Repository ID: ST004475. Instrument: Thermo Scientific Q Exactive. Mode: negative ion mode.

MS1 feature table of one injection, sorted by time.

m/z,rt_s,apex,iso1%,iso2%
240.952,334,1.1e5,-,-
454.899,334,1.0e5,-,-
396.979,334,9.9e4,-,-
328.900,334,8.7e4,-,-
608.911,334,7.6e4,-,-
453.896,334,7.1e4,-,-
156.734,334,5.8e4,-,-
492.855,334,5.3e4,-,-
846.824,334,3.0e4,-,-
454.918,335,3.3e5,-,-
550.879,335,3.2e5,8,33
686.811,335,2.8e5,23,-
784.787,335,2.3e5,-,-
352.734,335,2.2e5,-,-
648.855,335,2.1e5,-,-
134.944,335,2.1e5,-,-
842.830,335,1.9e5,11,79
353.159,335,1.8e5,-,-
158.970,335,1.4e5,-,-
219.006,335,1.3e5,-,-
510.934,335,1.3e5,-,-
650.853,335,1.0e5,-,-
258.964,335,9.9e4,-,-
450.615,335,8.2e4,-,-
940.805,335,7.5e4,-,-
980.739,335,6.7e4,-,-
451.231,335,6.6e4,-,-
748.849,335,6.2e4,-,-
768.813,335,5.9e4,-,-
534.882,335,5.2e4,-,-
354.728,335,4.0e4,-,-
134.945,335,3.9e4,-,-
436.946,336,3.2e5,-,-
630.902,336,3.0e5,19,45
410.909,336,2.0e5,-,-
552.894,336,1.7e5,-,-
588.834,336,1.7e5,17,51
144.973,336,1.6e5,-,-
882.763,336,1.5e5,32,84
508.886,336,1.5e5,-,-
436.906,336,8.8e4,-,-
604.865,336,8.1e4,-,-
141.070,336,2.3e5,-,-
97.977,336,1.7e5,-,-
352.731,336,1.5e5,-,-
392.937,336,1.1e5,-,-
294.903,336,9.7e4,-,-
490.914,336,9.0e4,-,-
392.880,336,8.6e4,-,-
746.832,336,6.5e4,-,-
426.877,336,5.8e4,-,-
99.009,336,5.4e4,-,-
942.805,336,5.0e4,-,-
606.863,336,2.8e4,-,-
688.810,337,1.4e5,12,-
354.924,337,1.4e5,-,-
453.904,337,4.0e4,-,-
158.925,337,2.3e5,-,-
158.058,337,1.4e5,-,-
114.980,337,6.4e4,-,-
212.957,337,5.6e4,-,-
507.891,337,5.3e4,-,-
140.964,338,3.1e5,-,-
490.857,338,8.4e4,-,-
670.836,338,5.2e4,-,-
117.075,338,3.6e4,-,-
294.960,338,8.3e4,-,-
516.951,338,8.2e4,-,-
253.217,338,3.4e4,-,-
632.881,338,3.3e4,-,-
534.904,338,3.1e4,-,-
418.974,339,1.8e5,-,-
184.098,339,4.8e4,-,-
234.090,339,3.2e4,-,-
97.977,340,1.1e5,-,-
111.045,340,9.0e4,-,-
182.955,340,8.8e4,-,-
321.192,340,6.2e4,-,-
235.121,340,4.4e4,-,-
227.015,340,2.9e4,-,-
224.165,340,1.1e5,-,-
137.061,340,1.0e5,-,-
519.347,340,8.6e4,52,-
118.041,340,8.6e4,-,-
477.270,340,8.5e4,-,-
479.286,340,7.5e4,-,-
217.108,340,6.0e4,-,-
71.014,340,5.8e4,-,-
415.234,340,5.8e4,-,-
125.097,340,5.7e4,-,-
389.218,340,5.6e4,-,-
417.213,340,5.4e4,-,-
177.092,340,4.8e4,-,-
291.145,340,4.4e4,-,-
461.239,340,4.0e4,-,-
401.218,340,3.9e4,-,-
149.061,340,3.6e4,-,-
316.978,340,3.1e4,-,-
517.301,340,3.0e4,-,-
159.965,341,2.8e5,-,-
